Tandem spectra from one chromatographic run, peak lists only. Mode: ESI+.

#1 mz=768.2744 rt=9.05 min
**Very strong (above 50% of base peak)** 768.2741
**Weak (below 4%)** 99.0805,117.0905,175.1342,233.1761,409.2623,415.9370,438.2842,455.2968,467.3073,496.3292,525.3499,526.3447,554.3703,554.8782,583.3857,584.3920,641.4290,699.9781,700.4724,720.5020,720.9954,731.7466,753.5131,753.7651,754.2608,757.0187,757.2630,757.5152,764.5272,764.7684,765.0198,765.2739,765.5209,765.7715

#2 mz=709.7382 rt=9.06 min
**Very strong (above 50% of base peak)** 709.7382
**Medium (4-15%)** 706.2331,706.4850,706.7340
**Weak (below 4%)** 108.0855,117.0906,157.1248,175.1327,186.1231,380.2449,389.2496,409.2675,429.2831,435.2850,438.2888,467.3119,467.8124,496.3286,525.3547,554.3706,583.3912,583.8953,612.4131,612.9196,641.4405,694.9730,695.2274,695.4808,695.7256,706.9854,707.2389

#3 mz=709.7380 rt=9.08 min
**Very strong (above 50% of base peak)** 709.7368
**Medium (4-15%)** 706.2322,706.4850,706.7365
**Weak (below 4%)** 117.0912,157.1223,175.1332,233.1747,371.2428,380.2484,389.2529,409.2680,435.2883,438.2900,447.2903,467.3123,496.3311,496.8343,525.3527,525.8525,554.3716,583.3895,612.4135,641.4357,670.4542,694.9739,695.2279,695.4766,695.7287,699.4803,705.9838,706.9860,707.2321

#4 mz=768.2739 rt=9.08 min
**Very strong (above 50% of base peak)** 768.2737
**Weak (below 4%)** 108.0861,313.1964,409.2669,410.2586,415.9392,438.2901,467.3120,493.9892,496.3275,496.8325,525.3459,554.3699,554.8740,583.3832,641.9365,720.7473,720.9933,728.4991,731.7517,732.0034,737.5138,746.5049,753.7625,754.0104,754.2683,757.2661,757.5223,764.5201,764.7717,765.0197,765.2723,765.5201,765.7702,766.0278

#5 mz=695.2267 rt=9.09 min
**Very strong (above 50% of base peak)** 695.2262
**Weak (below 4%)** 108.0863,115.0758,117.0912,157.1194,166.1283,175.1325,186.1254,380.2444,389.2500,409.2643,438.2874,447.2951,454.9695,467.3054,467.8114,496.3264,525.3530,526.3560,554.3713,583.3979,612.4142,641.4326,670.4645,679.4554,680.9644,691.7236,691.9691,692.2237,692.4716,693.4618

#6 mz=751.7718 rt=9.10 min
**Very strong (above 50% of base peak)** 731.7512,731.9990,750.0062,750.2573
**Strong (15-50%)** 115.0749,117.0919,175.1334,186.1238,409.2701,417.2681,421.2724,431.2809,459.9658,460.3010,467.3124,473.9778,479.3136,496.3315,498.6588,498.9929,525.3495,533.3518,554.3721,612.4155,641.4311,649.4346,709.4860,709.7369,709.9857,720.4905,720.7474,720.9918,731.5029,732.2514,735.5005,749.7610

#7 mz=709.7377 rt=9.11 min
**Very strong (above 50% of base peak)** 709.7373
**Medium (4-15%)** 706.2333,706.4845,706.7320
**Weak (below 4%)** 117.0916,175.1323,186.1262,233.1741,380.2446,409.2673,438.2894,438.7900,467.3069,467.8088,473.9798,496.3300,525.3514,554.3724,583.3952,583.8943,612.4153,641.4305,679.4634,694.9757,695.2272,695.4734,695.7260,695.9818,706.9863,707.2296,707.4864

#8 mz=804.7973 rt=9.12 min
**Very strong (above 50% of base peak)** 804.7982
**Medium (4-15%)** 801.2899,801.5422,801.7870,802.0421
**Weak (below 4%)** 117.0930,157.1221,175.1330,417.2713,438.2900,467.3051,583.3917,641.4330,678.4425,720.7418,757.2700,757.5132,757.7671,758.0200,768.0162,768.2716,768.5223,768.7700,769.0228,787.0352,790.0349,790.2854,790.5368,790.7910,793.5424,801.0456,802.2984,802.8886,803.2208

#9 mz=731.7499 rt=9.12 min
**Very strong (above 50% of base peak)** 731.7507
**Medium (4-15%)** 728.2459,728.4930
**Weak (below 4%)** 117.0922,175.1336,186.1238,233.1746,380.2486,409.2641,431.2790,438.2905,467.3091,496.3309,525.8544,554.3705,576.3855,583.3865,605.4033,694.9728,695.2273,709.4828,709.7394,720.4911,720.7438,720.9932,727.9941,728.7441,729.0038,729.2495,729.5015

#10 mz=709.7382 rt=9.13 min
**Very strong (above 50% of base peak)** 709.7373
**Medium (4-15%)** 706.2330,706.4840,706.7360
**Weak (below 4%)** 117.0901,137.1070,175.1335,186.1242,233.1749,380.2479,409.2665,438.2882,447.2915,467.3139,467.8095,496.3299,505.3332,525.3518,554.3688,583.3931,583.8989,612.4169,612.9130,641.9314,694.9775,695.2278,695.4746,695.7269,695.9811,706.9857,707.2382,707.4852

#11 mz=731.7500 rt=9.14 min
**Very strong (above 50% of base peak)** 731.7506
**Medium (4-15%)** 728.2455,728.4953
**Weak (below 4%)** 81.0318,117.0905,175.1337,233.1741,380.2434,438.2890,460.3027,467.3085,489.3238,496.3282,525.3475,547.3654,554.8771,641.4377,670.4529,695.2352,695.4805,709.7401,710.2344,717.2328,717.4847,720.4893,720.7435,720.9940,728.7473,728.9992,729.2404

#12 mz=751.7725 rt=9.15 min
**Very strong (above 50% of base peak)** 720.7422,720.9919,731.7547,732.0004,732.2476,750.0089,750.2635
**Strong (15-50%)** 117.0907,157.1215,175.1328,186.1237,401.9229,402.2597,409.2661,417.2659,421.2730,435.2846,438.2909,447.2916,460.3027,479.3136,493.6641,498.6616,518.3433,537.3551,554.3776,709.4860,709.7408,709.9912,720.4894,731.4997,732.5022,735.2573,735.4991,735.7560,749.5071

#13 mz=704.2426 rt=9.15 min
**Very strong (above 50% of base peak)** 175.1332,186.1247,380.2467,409.2674,409.7696,415.9382,416.2757,435.2852,438.2874,447.2931,467.3094,473.9846,493.3286,496.3300,525.3530,554.3707,583.3923,612.4137,702.4767,702.7281
**Strong (15-50%)** 215.1473,233.1736,313.2005,371.2449,377.2474,389.2498,396.9285,438.7885,454.9667,474.3142,487.3223,512.6749,513.0100,525.8553,554.8758,641.4338

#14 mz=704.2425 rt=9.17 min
**Very strong (above 50% of base peak)** 117.0912,186.1242,377.2471,380.2464,409.2674,415.9376,416.2735,435.2872,438.2880,454.9688,467.3085,473.9796,474.3160,493.3270,493.6600,496.3306,525.3505,554.3696,702.4781,702.7291
**Strong (15-50%)** 108.0869,175.1321,215.1420,313.1976,371.2417,380.7446,389.2522,438.7928,447.2898,496.8322,512.6758,525.8537,583.3943,612.4160,641.4310,699.4795

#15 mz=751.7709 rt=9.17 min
**Very strong (above 50% of base peak)** 479.3125,720.7484,720.9920,731.7497,732.0023,732.2511,735.5013,750.0126,750.2582
**Strong (15-50%)** 117.0927,157.1216,175.1325,401.9223,402.2625,417.2644,435.2882,438.2886,446.2825,459.9652,460.3006,467.3085,473.9773,474.3192,493.3308,498.6577,518.3427,525.3495,525.8520,583.3936,720.4937,721.2407,731.4992,732.5071,735.0022,735.2525,749.7631

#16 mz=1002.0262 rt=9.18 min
**Very strong (above 50% of base peak)** 1002.0283
**Medium (4-15%)** 157.1215,233.1751,938.3196,953.6686
**Weak (below 4%)** 216.9264,226.9530,362.9268,919.6232,938.9964,939.3104,983.0053

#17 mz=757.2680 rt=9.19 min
**Very strong (above 50% of base peak)** 757.2675
**Weak (below 4%)** 117.0923,175.1309,216.9205,226.9522,409.2696,496.3342,525.3548,554.3717,562.3705,583.3930,720.4982,720.7415,720.9966,721.2431,721.4918,739.2502,742.5004,742.7549,743.0045,743.2595,746.2611,753.5104,753.7611,754.0140,754.2646,754.5181,754.7664

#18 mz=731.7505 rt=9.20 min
**Very strong (above 50% of base peak)** 731.7495
**Medium (4-15%)** 226.9521,695.2235,720.4926,728.2484,728.4993
**Weak (below 4%)** 81.0327,117.0906,157.1212,175.1352,216.9244,430.9128,467.3101,525.3521,694.9805,695.4765,695.7291,698.9664,709.7411,709.9867,710.4986,713.4849,714.2386,716.9881,717.2391,717.4905,717.7367,720.7510,720.9886,728.7443,728.9988,729.2507

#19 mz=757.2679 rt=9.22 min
**Very strong (above 50% of base peak)** 757.2674
**Medium (4-15%)** 226.9513,720.4917,720.7458,720.9949,742.7559,753.7618,754.0110
**Weak (below 4%)** 158.9639,420.8913,430.9153,438.2849,496.3292,709.4838,709.9869,710.4916,721.2452,721.4964,721.7490,722.0073,739.2509,739.7528,742.0974,742.2903,742.5052,743.0076,743.2619,743.5085,753.5134,754.2643,754.5163,754.7743,755.0080,755.2663

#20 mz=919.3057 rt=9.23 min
**Very strong (above 50% of base peak)** 226.9524,919.3059
**Strong (15-50%)** 362.9253,430.9142
**Medium (4-15%)** 117.0943,158.9684,242.9285,378.8976,379.9105,885.3660,895.6098,899.9470,900.2899

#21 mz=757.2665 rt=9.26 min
**Very strong (above 50% of base peak)** 757.2673
**Medium (4-15%)** 226.9506,720.7483,720.9922,721.2518,742.5072,743.0010,743.2571,754.0142,754.2672,754.5063
**Weak (below 4%)** 294.9413,362.9252,389.2509,402.2610,496.3259,612.4128,641.9337,678.4459,721.4919,739.5107,742.2976,742.7496,753.7604

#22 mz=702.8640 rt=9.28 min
**Very strong (above 50% of base peak)** 226.9515
**Strong (15-50%)** 158.9644,362.9259
**Medium (4-15%)** 90.9762,117.0927,157.1000,351.2371,380.2526,409.2659,430.9229,435.2819,447.2832,496.3337,525.8458,554.3699,668.1259,670.9478

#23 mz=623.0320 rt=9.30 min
**Very strong (above 50% of base peak)** 540.0058,623.0327
**Strong (15-50%)** 477.9877,558.0178
**Medium (4-15%)** 287.9499,331.9569,333.9516,351.9589,393.9709,413.9763,415.9730,455.9872,475.9921,541.0078
**Weak (below 4%)** 289.9424,457.9786

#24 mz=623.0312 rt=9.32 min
**Very strong (above 50% of base peak)** 540.0056,623.0311
**Strong (15-50%)** 393.9686,455.9877,475.9926,477.9890,558.0162
**Medium (4-15%)** 290.9255,311.9459,331.9543,351.9581,353.9544,413.9784,415.9709,478.9911,541.0085,559.0198

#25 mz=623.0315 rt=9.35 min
**Very strong (above 50% of base peak)** 540.0054,623.0316
**Strong (15-50%)** 393.9706,477.9887,558.0172
**Medium (4-15%)** 289.9425,331.9527,351.9616,413.9765,415.9705,455.9874,457.9830,475.9950,478.9902,541.0079
**Weak (below 4%)** 125.9904,329.9627,353.9551,395.9646

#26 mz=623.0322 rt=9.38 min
**Very strong (above 50% of base peak)** 540.0058,623.0319
**Strong (15-50%)** 393.9691,455.9878,475.9924,477.9889,558.0159
**Medium (4-15%)** 289.9423,331.9530,351.9590,413.9752,415.9730,457.9805,478.9887,541.0063
**Weak (below 4%)** 373.9620,395.9666

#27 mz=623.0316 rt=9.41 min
**Very strong (above 50% of base peak)** 540.0051,623.0316
**Strong (15-50%)** 393.9719,477.9878,558.0156
**Medium (4-15%)** 287.9481,289.9431,291.9366,331.9535,351.9578,373.9665,413.9779,415.9728,455.9861,475.9938,541.0106
**Weak (below 4%)** 125.9915

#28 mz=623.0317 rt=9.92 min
**Very strong (above 50% of base peak)** 540.0050,623.0320
**Strong (15-50%)** 455.9875,475.9933,477.9891,558.0167
**Medium (4-15%)** 289.9424,331.9547,351.9591,393.9705,413.9765,415.9716,457.9832,541.0092
**Weak (below 4%)** 353.9566,395.9673,478.9853,559.0144

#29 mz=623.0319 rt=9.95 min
**Very strong (above 50% of base peak)** 540.0052,623.0320
**Strong (15-50%)** 393.9714,455.9871,475.9928,477.9888,558.0169
**Medium (4-15%)** 289.9448,331.9541,351.9604,413.9769,415.9721,457.9820,541.0080
**Weak (below 4%)** 291.9373,478.9894,559.0214

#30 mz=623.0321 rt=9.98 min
**Very strong (above 50% of base peak)** 540.0059,623.0321
**Strong (15-50%)** 393.9709,475.9938,477.9886,558.0169
**Medium (4-15%)** 289.9425,331.9531,351.9586,413.9772,415.9714,455.9876,541.0094
**Weak (below 4%)** 291.9392,353.9565,457.9824

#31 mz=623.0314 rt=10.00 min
**Very strong (above 50% of base peak)** 540.0051,623.0313
**Strong (15-50%)** 393.9699,475.9934,477.9883,558.0167
**Medium (4-15%)** 125.9914,289.9434,331.9543,351.9593,413.9749,415.9725,455.9868,457.9818,541.0077
**Weak (below 4%)** 353.9545,395.9663,478.9847

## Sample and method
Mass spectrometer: impact HD
Study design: An Akkermansia muciniphila biosynthetic gene cluster cloned in a vector (pCap05) was expressed in E. coli BL21. Extracts of BL21 cultures carrying the vector are compared with other cultures, the native Akkermansia, and media blanks to find the cluster's products.
This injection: run type: pooled QC
Title: Akkermansia muciniphila BGC cloned vector
MassIVE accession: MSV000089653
